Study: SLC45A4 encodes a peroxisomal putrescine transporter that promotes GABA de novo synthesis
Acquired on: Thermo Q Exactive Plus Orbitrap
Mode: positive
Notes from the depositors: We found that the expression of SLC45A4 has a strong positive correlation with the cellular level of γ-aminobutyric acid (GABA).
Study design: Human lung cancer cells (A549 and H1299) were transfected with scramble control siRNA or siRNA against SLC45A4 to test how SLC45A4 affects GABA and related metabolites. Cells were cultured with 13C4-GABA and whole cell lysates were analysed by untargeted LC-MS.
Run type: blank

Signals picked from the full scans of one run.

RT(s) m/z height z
62 240.144 2.2e4 -
63 358.200 2.7e4 -
63 146.081 2.7e4 -
63 445.383 2.5e4 -
63 342.238 2.4e4 -
63 224.000 3.0e4 -
63 319.895 2.7e4 -
63 532.160 2.7e4 -
63 346.951 2.2e4 -
63 185.045 2.8e4 -
63 132.089 2.8e4 -
63 274.936 2.5e4 -
64 382.968 2.8e4 -
64 270.977 2.6e4 -
64 310.200 2.6e4 -
64 270.278 2.5e4 -
64 337.983 2.4e4 -
64 243.083 2.3e4 -
64 249.978 2.3e4 -
64 211.012 3.8e4 -
64 218.107 2.8e4 -
64 286.248 2.7e4 -
64 371.919 2.7e4 -
64 186.185 2.4e4 -
65 185.080 2.3e4 -
65 210.148 2.2e4 -
65 266.196 2.1e4 -
65 167.964 2.6e4 -
65 114.066 2.3e4 -
66 289.917 3.5e4 -
66 133.101 3.2e4 -
66 218.154 3.0e4 -
66 326.934 2.9e4 -
66 526.934 2.8e4 -
66 274.273 2.6e4 -
66 229.068 2.4e4 -
66 181.133 2.1e4 -
66 188.128 2.9e4 -
66 188.999 2.6e4 -
66 199.949 2.1e4 -
67 205.998 2.7e4 -
67 340.996 2.3e4 -
67 214.987 2.8e4 -
68 584.975 2.8e4 -
68 133.086 2.7e4 -
68 92.071 2.7e4 -
68 199.169 3.8e4 -
68 319.895 2.8e4 -
68 215.157 2.4e4 -
68 363.954 2.3e4 -
68 320.896 2.5e4 -
69 325.143 3.2e4 -
69 82.053 2.5e4 -
69 288.944 3.8e4 -
69 508.990 3.4e4 -
69 879.280 3.1e4 -
69 142.122 2.7e4 -
70 387.951 2.7e4 -
70 880.278 3.3e4 -
70 665.459 3.0e4 -
71 822.479 4.2e4 -
71 797.159 3.5e4 -
71 892.275 3.5e4 1
71 287.220 3.2e4 -
71 782.187 3.1e4 -
71 279.919 3.7e4 -
71 878.280 3.6e4 -
71 854.247 3.4e4 -
71 306.263 2.9e4 -
72 595.201 4.8e4 -
72 802.554 3.9e4 -
72 891.275 3.6e4 -
72 247.968 3.1e4 -
72 281.049 3.8e4 -
72 462.146 3.4e4 -
73 447.117 4.8e4 -
73 298.081 4.2e4 -
73 686.178 4.2e4 -
73 318.947 3.9e4 -
73 248.058 3.9e4 -
73 225.060 3.8e4 -
73 155.154 3.8e4 -
73 338.341 3.4e4 -
73 319.211 3.3e4 -
73 251.046 3.0e4 -
73 659.223 4.7e4 -
73 147.959 4.3e4 -
73 423.944 3.7e4 -
73 421.973 3.7e4 -
73 156.102 3.3e4 -
74 224.062 4.0e4 -
74 484.150 3.3e4 -
74 213.109 3.1e4 -
74 363.954 2.9e4 -
74 235.117 3.6e4 -
74 172.133 3.3e4 -
74 408.938 3.1e4 -
75 302.196 3.7e4 -
75 208.169 4.2e4 -
75 98.072 3.8e4 -
75 295.934 3.7e4 -
75 223.096 3.4e4 -
75 256.964 3.2e4 -
75 120.056 3.5e4 -
76 338.107 4.0e4 -
76 80.948 3.8e4 -
76 225.109 3.0e4 -
77 352.305 3.6e4 -
77 102.055 3.0e4 -
77 180.159 3.3e4 -
78 310.201 3.6e4 -
78 336.310 3.6e4 -
78 279.919 3.5e4 -
78 367.237 3.0e4 -
78 340.996 2.8e4 -
78 465.206 4.0e4 -
78 368.264 3.5e4 -
78 229.198 3.5e4 -
78 84.064 3.2e4 -
78 182.009 3.1e4 -
78 147.959 3.5e4 -
79 184.889 4.2e4 -
79 209.153 4.0e4 -
79 122.096 3.5e4 -
79 436.341 3.7e4 -
79 289.292 3.5e4 -
79 247.153 3.4e4 -
79 180.159 2.7e4 -
79 292.284 2.6e4 -
80 214.987 4.2e4 -
80 143.081 2.5e4 -
80 188.128 2.5e4 -
81 537.877 4.8e4 -
81 320.895 3.0e4 -
81 218.154 2.8e4 -
81 274.273 3.6e4 -
81 172.133 3.4e4 -
81 241.177 4.1e4 -
81 401.206 3.7e4 -
81 127.112 2.9e4 -
82 257.135 3.3e4 -
82 167.106 3.1e4 -
82 290.943 3.2e4 -
83 268.211 3.8e4 -
83 145.133 2.6e4 -
83 167.964 4.3e4 -
83 205.998 4.0e4 -
83 207.993 3.9e4 -
84 213.109 4.0e4 -
84 172.097 3.1e4 -
84 216.027 3.0e4 -
84 141.983 4.7e4 -
84 315.963 4.6e4 -
84 200.128 4.2e4 -
84 271.151 3.6e4 -
84 144.032 3.3e4 -
84 115.075 3.2e4 -
84 207.668 3.8e4 -
84 240.027 3.7e4 -
85 194.146 4.4e4 -
85 225.109 3.8e4 -
85 388.253 4.8e4 -
85 201.109 4.0e4 -
85 169.133 3.9e4 -
85 608.936 3.6e4 -
85 471.017 3.6e4 -
85 90.977 3.8e4 -
85 428.953 3.2e4 -
86 200.946 4.1e4 -
86 397.966 4.1e4 -
86 465.000 4.1e4 -
86 466.979 3.6e4 -
86 195.031 4.3e4 -
86 436.943 4.1e4 -
86 432.279 3.9e4 -
86 195.624 3.8e4 -
86 309.059 3.4e4 -
86 95.061 2.9e4 -
86 258.169 2.8e4 -
86 542.965 4.7e4 -
86 424.962 4.6e4 -
86 184.024 4.3e4 -
86 348.977 3.8e4 -
86 412.011 3.4e4 -
86 188.999 3.3e4 -
87 186.024 4.8e4 -
87 80.989 3.8e4 -
87 147.022 2.9e4 -
87 282.025 4.0e4 -
87 204.220 3.9e4 -
87 152.948 3.2e4 -
88 137.130 4.8e4 -
88 156.102 4.8e4 -
88 414.953 4.2e4 -
88 343.009 4.0e4 -
88 243.045 3.4e4 -
88 526.934 3.3e4 -
88 346.950 3.2e4 -
88 274.974 2.9e4 -
88 356.939 4.6e4 -
88 228.971 3.8e4 -
88 309.059 3.4e4 -
88 592.959 2.9e4 -
88 240.166 4.4e4 -
88 182.982 4.2e4 -
88 157.170 4.1e4 -
88 166.001 3.6e4 -
88 76.076 3.1e4 -
88 201.020 2.7e4 -
89 196.004 4.4e4 -
89 383.010 4.1e4 -
89 145.133 4.1e4 -
89 147.171 3.5e4 -
89 159.659 4.8e4 -
89 243.053 4.3e4 -
89 308.063 4.0e4 -
89 217.973 3.2e4 -
90 219.037 4.7e4 -
90 337.983 4.5e4 -
90 152.100 3.5e4 -
90 188.195 4.6e4 -
90 146.081 4.5e4 -
90 144.032 3.8e4 -
90 103.087 3.7e4 -
90 257.099 3.3e4 -
90 204.053 4.7e4 -
90 332.990 4.4e4 -
91 237.028 3.7e4 -
91 97.076 3.4e4 -
91 175.985 3.3e4 -
91 143.118 4.2e4 -
91 143.018 4.8e4 -
91 130.123 4.6e4 -
91 143.081 4.2e4 -
91 162.008 3.1e4 -
92 101.060 3.2e4 -
92 238.937 3.1e4 -
92 263.031 2.7e4 -
92 95.061 3.4e4 -
92 357.987 2.9e4 -
92 180.951 2.6e4 -
92 444.931 3.3e4 -
92 223.002 3.0e4 -
92 133.133 3.0e4 -
92 84.064 2.8e4 -
92 184.990 2.7e4 -
93 76.076 3.0e4 -
93 132.065 3.6e4 -
93 114.066 3.2e4 -
93 225.021 4.3e4 -
93 141.138 4.1e4 -
93 359.991 3.1e4 -
93 309.059 3.1e4 -
93 200.200 2.8e4 -
94 166.107 3.9e4 -
94 248.169 3.7e4 -
94 269.208 3.2e4 -
94 223.096 2.9e4 -
94 325.143 2.5e4 -
94 286.996 3.8e4 -
94 384.976 3.7e4 -
94 249.966 3.1e4 -
94 188.091 3.0e4 -
94 185.058 2.9e4 -
94 216.027 2.9e4 -
94 134.081 3.7e4 -
94 200.946 3.6e4 -
94 120.102 3.4e4 -
94 346.950 3.1e4 -
94 356.989 2.9e4 -
94 360.978 2.6e4 -
95 111.055 3.1e4 -
95 174.664 2.7e4 -
95 149.013 2.6e4 -
95 182.991 3.9e4 -
95 196.004 3.5e4 -
95 356.939 3.3e4 -
95 132.089 3.0e4 -
95 173.128 2.8e4 -
95 88.051 2.7e4 -
95 110.060 2.7e4 -
95 222.112 3.8e4 -
95 152.100 3.3e4 -
95 303.977 2.4e4 -
95 152.070 2.3e4 -
96 206.941 2.7e4 -
96 164.115 2.6e4 -
96 244.932 2.5e4 -
96 131.082 2.4e4 -
97 354.962 4.1e4 -
97 172.028 2.9e4 -
97 237.028 3.0e4 -
98 133.101 3.0e4 -
98 101.079 3.2e4 -
98 119.126 2.7e4 -
98 301.212 2.2e4 -
99 180.159 2.3e4 -
99 308.063 2.2e4 -
99 75.056 2.2e4 -
99 325.143 3.1e4 -
99 91.053 2.6e4 -
99 444.932 2.4e4 -
100 138.968 3.8e4 -
100 356.989 2.8e4 -
100 111.055 2.7e4 -
100 80.948 2.4e4 -
101 117.139 3.0e4 -
101 83.050 2.1e4 -
101 225.195 2.8e4 -
101 243.083 2.2e4 -
101 156.149 3.1e4 -
102 109.101 2.7e4 -
102 346.950 2.2e4 -
102 244.932 2.9e4 -
102 449.337 2.7e4 -
103 628.193 3.1e4 -
103 75.056 2.1e4 -
103 132.089 2.8e4 -
103 135.080 2.6e4 -
103 362.957 2.4e4 -
103 167.106 2.1e4 -
104 95.061 3.4e4 -
104 172.112 2.7e4 -
104 257.099 2.3e4 -
104 200.200 2.2e4 -
104 98.072 3.6e4 -
104 480.156 3.1e4 -
104 394.289 2.6e4 -
104 264.977 2.5e4 -
104 423.944 2.6e4 -
104 249.967 2.4e4 -
104 112.095 2.2e4 -
104 224.000 2.1e4 -
105 201.002 4.6e4 -
105 316.226 2.7e4 -
105 358.200 2.4e4 -
105 109.101 2.1e4 -
106 186.112 2.4e4 -
106 366.139 2.3e4 -
107 286.248 2.9e4 -
107 238.937 4.5e4 -
108 279.093 2.1e4 -
109 206.941 2.2e4 -
109 82.053 2.1e4 -
109 286.201 2.2e4 -
109 204.945 4.6e4 -
109 382.968 2.7e4 -
109 101.079 2.4e4 -
110 347.959 4.6e4 -
110 320.896 3.8e4 -
110 341.942 2.2e4 -
110 576.909 2.2e4 -
111 137.025 2.3e4 -
111 175.985 2.2e4 -
112 282.932 2.6e4 -
112 197.960 3.7e4 -
112 420.278 2.7e4 -
112 430.363 2.1e4 -
113 576.909 3.4e4 -
114 184.889 3.6e4 -
114 95.086 2.1e4 -
115 399.177 3.1e4 -
115 382.315 2.3e4 -
115 179.106 2.1e4 -
115 363.171 2.7e4 -
115 305.948 3.6e4 -
115 145.133 2.5e4 -
115 313.234 2.1e4 -
115 151.011 2.1e4 -
116 91.055 2.1e4 -
116 80.948 3.4e4 -
117 279.093 2.6e4 -
117 161.096 2.4e4 -
117 320.315 2.7e4 -
117 210.133 2.1e4 -
118 169.122 2.3e4 -
119 137.025 2.2e4 -
119 206.139 3.4e4 -
119 164.115 2.4e4 -
119 447.346 2.3e4 -
120 380.336 3.4e4 -
120 227.183 2.9e4 -
120 156.102 2.7e4 -
120 256.263 2.5e4 -
120 307.247 3.6e4 -
120 312.252 3.3e4 -
120 352.232 3.3e4 -
120 183.101 3.0e4 -
120 257.099 3.9e4 -
120 223.096 3.4e4 -
120 122.547 3.3e4 -
120 230.175 3.2e4 -
120 216.159 3.1e4 -
121 282.191 4.5e4 -
121 284.294 3.0e4 -
121 366.139 2.4e4 -
121 266.174 4.3e4 -
121 200.164 4.1e4 -
121 225.196 3.8e4 -
121 236.128 2.6e4 -
